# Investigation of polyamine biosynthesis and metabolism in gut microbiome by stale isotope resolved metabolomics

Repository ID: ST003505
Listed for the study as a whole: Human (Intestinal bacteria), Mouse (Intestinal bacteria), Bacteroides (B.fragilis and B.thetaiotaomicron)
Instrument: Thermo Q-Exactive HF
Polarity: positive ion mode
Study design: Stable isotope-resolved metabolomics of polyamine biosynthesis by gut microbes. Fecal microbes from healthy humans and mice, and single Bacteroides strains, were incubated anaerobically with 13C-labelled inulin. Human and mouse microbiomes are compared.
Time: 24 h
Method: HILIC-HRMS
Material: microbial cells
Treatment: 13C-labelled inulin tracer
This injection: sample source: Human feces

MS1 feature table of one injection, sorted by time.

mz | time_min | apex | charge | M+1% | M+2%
60.056 | 15.71 | 2.0e5 | - | - | -
133.086 | 15.72 | 1.9e6 | 1 | 6 | -
73.065 | 15.75 | 1.4e6 | - | - | -
74.097 | 15.77 | 2.5e6 | - | - | -
133.107 | 15.78 | 3.6e5 | - | - | -
102.125 | 15.78 | 2.0e5 | - | - | -
136.021 | 15.80 | 1.4e6 | - | - | -
146.165 | 15.80 | 9.3e5 | - | - | -
133.107 | 15.80 | 4.0e5 | - | - | -
160.172 | 15.80 | 3.7e5 | - | - | -
158.092 | 15.80 | 2.2e5 | - | - | -
70.066 | 15.81 | 2.8e6 | - | - | -
80.050 | 15.81 | 2.3e6 | - | - | -
175.127 | 15.81 | 2.9e5 | - | - | -
73.065 | 15.81 | 1.9e6 | - | - | -
133.086 | 15.81 | 1.3e6 | - | - | -
101.060 | 15.81 | 5.5e5 | - | - | -
112.087 | 15.85 | 2.5e6 | - | - | -
70.066 | 15.85 | 1.7e6 | - | - | -
74.061 | 15.86 | 2.7e6 | - | - | -
80.050 | 15.86 | 2.1e6 | - | - | -
60.045 | 15.86 | 7.1e5 | - | - | -
146.165 | 15.88 | 9.0e5 | - | - | -
146.092 | 15.88 | 3.0e5 | - | - | -
129.105 | 15.88 | 2.4e5 | - | - | -
214.130 | 15.88 | 5.7e5 | - | - | -
133.107 | 15.88 | 3.3e5 | - | - | -
130.086 | 15.88 | 2.7e5 | - | - | -
73.065 | 15.90 | 1.8e6 | - | - | -
133.086 | 15.90 | 1.2e6 | - | - | -
101.060 | 15.90 | 5.8e5 | - | - | -
133.107 | 15.90 | 2.2e5 | - | - | -
129.113 | 15.92 | 1.2e6 | - | - | -
175.111 | 15.92 | 2.0e5 | - | - | -
88.076 | 15.95 | 3.0e5 | - | - | -
74.097 | 15.96 | 2.7e6 | - | - | -
80.050 | 15.96 | 1.9e6 | - | - | -
104.071 | 15.96 | 6.0e5 | - | - | -
127.098 | 15.99 | 2.9e6 | - | - | -
136.021 | 15.99 | 1.8e6 | - | - | -
139.112 | 15.99 | 8.6e5 | - | - | -
145.108 | 15.99 | 2.6e5 | - | - | -
135.102 | 15.99 | 2.4e5 | - | - | -
129.114 | 16.01 | 7.2e5 | - | - | -
145.108 | 16.01 | 2.0e5 | - | - | -
73.065 | 16.02 | 2.3e6 | - | - | -
80.050 | 16.02 | 2.2e6 | - | - | -
112.087 | 16.06 | 9.9e5 | - | - | -
139.112 | 16.06 | 6.3e5 | - | - | -
104.071 | 16.06 | 6.3e5 | 1 | 6 | -
244.140 | 16.06 | 4.5e5 | - | - | -
188.122 | 16.06 | 3.3e5 | - | - | -
271.151 | 16.06 | 2.8e5 | - | - | -
73.065 | 16.08 | 2.1e6 | - | - | -
127.098 | 16.08 | 1.5e6 | - | - | -
133.086 | 16.08 | 1.4e6 | - | - | -
60.045 | 16.08 | 7.4e5 | - | - | -
129.114 | 16.08 | 5.2e5 | - | - | -
88.076 | 16.08 | 4.3e5 | - | - | -
80.050 | 16.14 | 2.1e6 | - | - | -
70.066 | 16.14 | 3.9e5 | - | - | -
73.065 | 16.14 | 1.9e6 | - | - | -
133.086 | 16.14 | 1.5e6 | - | - | -
129.113 | 16.16 | 3.0e5 | - | - | -
136.021 | 16.19 | 1.4e6 | - | - | -
139.112 | 16.19 | 6.8e5 | - | - | -
101.060 | 16.20 | 5.6e5 | - | - | -
74.097 | 16.22 | 2.7e6 | - | - | -
60.045 | 16.22 | 6.8e5 | 1 | 3 | -
84.081 | 16.22 | 5.3e5 | - | - | -
88.076 | 16.22 | 4.5e5 | - | - | -
70.066 | 16.22 | 2.9e5 | - | - | -
129.113 | 16.22 | 2.5e5 | - | - | -
60.045 | 16.27 | 5.2e5 | - | - | -
70.066 | 16.27 | 2.2e5 | - | - | -
136.021 | 16.27 | 1.4e6 | - | - | -
73.065 | 16.33 | 2.0e6 | - | - | -
80.050 | 16.33 | 1.9e6 | - | - | -
101.060 | 16.33 | 6.2e5 | - | - | -
104.071 | 16.33 | 5.5e5 | - | - | -
148.172 | 16.34 | 2.2e5 | - | - | -
74.097 | 16.35 | 2.4e6 | - | - | -
80.050 | 16.35 | 1.8e6 | - | - | -
74.061 | 16.36 | 2.7e6 | - | - | -
88.076 | 16.36 | 3.7e5 | - | - | -
136.021 | 16.37 | 1.3e6 | - | - | -
74.097 | 16.38 | 2.7e6 | - | - | -
130.097 | 16.38 | 7.2e5 | - | - | -
136.021 | 16.40 | 1.2e6 | - | - | -
80.050 | 16.41 | 1.7e6 | - | - | -
73.065 | 16.41 | 1.5e6 | - | - | -
74.061 | 16.41 | 2.1e6 | - | - | -
130.097 | 16.45 | 6.6e5 | - | - | -
104.071 | 16.45 | 6.4e5 | - | - | -
60.045 | 16.45 | 6.2e5 | - | - | -
74.061 | 16.46 | 2.6e6 | - | - | -
101.060 | 16.46 | 6.6e5 | - | - | -
130.097 | 16.48 | 6.2e5 | - | - | -
60.045 | 16.51 | 5.1e5 | - | - | -
136.021 | 16.52 | 1.4e6 | - | - | -
104.071 | 16.52 | 5.5e5 | - | - | -
74.061 | 16.53 | 2.8e6 | - | - | -
74.097 | 16.53 | 2.7e6 | - | - | -
80.050 | 16.53 | 2.0e6 | - | - | -
133.086 | 16.53 | 1.3e6 | - | - | -
88.076 | 16.53 | 4.6e5 | - | - | -
60.045 | 16.54 | 7.2e5 | - | - | -
104.071 | 16.54 | 6.1e5 | - | - | -
147.113 | 16.57 | 3.8e5 | - | - | -
74.097 | 16.58 | 2.3e6 | - | - | -
148.172 | 16.58 | 2.6e5 | 1 | 14 | -
74.097 | 16.61 | 2.2e6 | - | - | -
139.112 | 16.65 | 7.0e5 | - | - | -
130.097 | 16.65 | 4.3e5 | - | - | -
147.113 | 16.65 | 4.1e5 | - | - | -
74.097 | 16.65 | 1.8e6 | - | - | -
60.045 | 16.67 | 5.4e5 | - | - | -
74.061 | 16.68 | 2.9e6 | - | - | -
73.065 | 16.68 | 2.1e6 | - | - | -
80.050 | 16.68 | 2.1e6 | - | - | -
133.086 | 16.68 | 1.5e6 | - | - | -
101.060 | 16.68 | 6.7e5 | - | - | -
136.021 | 16.69 | 1.3e6 | - | - | -
60.045 | 16.69 | 7.0e5 | 1 | 4 | -
136.021 | 16.72 | 1.2e6 | - | - | -
74.061 | 16.73 | 2.6e6 | - | - | -
104.071 | 16.73 | 6.6e5 | - | - | -
74.097 | 16.77 | 2.3e6 | - | - | -
136.021 | 16.77 | 1.3e6 | - | - | -
60.045 | 16.77 | 4.9e5 | - | - | -
104.071 | 16.79 | 6.8e5 | - | - | -
80.050 | 16.81 | 2.1e6 | - | - | -
73.065 | 16.81 | 2.0e6 | - | - | -
136.021 | 16.81 | 1.4e6 | - | - | -
60.045 | 16.81 | 7.6e5 | - | - | -
88.076 | 16.81 | 4.6e5 | 1 | 4 | -
122.081 | 16.81 | 3.7e5 | - | - | -
74.097 | 16.83 | 2.7e6 | - | - | -
133.086 | 16.83 | 5.8e5 | - | - | -
74.061 | 16.87 | 2.3e6 | - | - | -
102.092 | 16.87 | 4.4e5 | - | - | -
80.050 | 16.92 | 1.7e6 | - | - | -
74.097 | 16.93 | 2.4e6 | 1 | 8 | -
74.061 | 16.93 | 2.3e6 | - | - | -
133.086 | 16.94 | 1.7e6 | - | - | -
60.045 | 16.94 | 1.1e6 | - | - | -
104.071 | 16.94 | 8.8e5 | - | - | -
101.060 | 16.94 | 8.1e5 | - | - | -
88.076 | 16.94 | 5.9e5 | 1 | 4 | -
79.022 | 16.94 | 3.6e5 | - | - | -
145.108 | 16.94 | 3.4e5 | - | - | -
80.050 | 17.03 | 2.6e6 | - | - | -
73.066 | 17.03 | 2.4e6 | 1 | 4 | -
133.086 | 17.03 | 1.8e6 | 1 | 7 | -
136.021 | 17.03 | 1.6e6 | - | - | -
102.092 | 17.03 | 7.5e5 | - | - | -
145.108 | 17.03 | 4.4e5 | 1 | 6 | -
145.122 | 17.03 | 4.4e5 | 1 | 10 | -
130.098 | 17.03 | 4.2e5 | - | - | -
122.081 | 17.03 | 4.2e5 | 1 | 5 | -
148.172 | 17.03 | 3.3e5 | 1 | 13 | -
147.113 | 17.03 | 2.6e5 | - | - | -
118.086 | 17.03 | 2.5e5 | - | - | -
102.124 | 17.03 | 2.4e5 | - | - | -
88.076 | 17.04 | 5.2e5 | - | - | -
104.071 | 17.04 | 5.3e5 | - | - | -
101.060 | 17.07 | 3.8e5 | - | - | -
80.050 | 17.10 | 2.2e6 | - | - | -
60.045 | 17.10 | 6.9e5 | - | - | -
104.071 | 17.10 | 6.9e5 | - | - | -
101.060 | 17.10 | 6.6e5 | - | - | -
145.108 | 17.10 | 3.1e5 | - | - | -
60.045 | 17.18 | 8.4e5 | - | - | -
102.092 | 17.18 | 6.3e5 | - | - | -
130.097 | 17.21 | 4.7e5 | - | - | -
145.108 | 17.21 | 2.1e5 | - | - | -
136.021 | 17.22 | 1.1e6 | - | - | -
74.097 | 17.24 | 2.4e6 | - | - | -
74.061 | 17.24 | 1.9e6 | - | - | -
80.050 | 17.27 | 2.3e6 | - | - | -
136.021 | 17.27 | 1.2e6 | - | - | -
60.045 | 17.27 | 7.5e5 | - | - | -
104.071 | 17.27 | 7.0e5 | - | - | -
101.060 | 17.27 | 6.9e5 | - | - | -
88.076 | 17.27 | 4.8e5 | - | - | -
60.045 | 17.30 | 8.3e5 | - | - | -
101.060 | 17.30 | 8.0e5 | - | - | -
102.125 | 17.30 | 2.6e5 | - | - | -
119.107 | 17.30 | 2.1e5 | - | - | -
74.061 | 17.34 | 2.1e6 | - | - | -
104.071 | 17.34 | 4.9e5 | - | - | -
101.060 | 17.34 | 4.4e5 | - | - | -
74.097 | 17.35 | 2.2e6 | - | - | -
74.097 | 17.36 | 1.9e6 | - | - | -
74.097 | 17.38 | 2.9e6 | - | - | -
74.061 | 17.40 | 2.0e6 | - | - | -
60.045 | 17.42 | 4.4e5 | - | - | -
139.112 | 17.42 | 8.1e5 | - | - | -
101.060 | 17.42 | 6.3e5 | - | - | -
145.122 | 17.42 | 4.4e5 | - | - | -
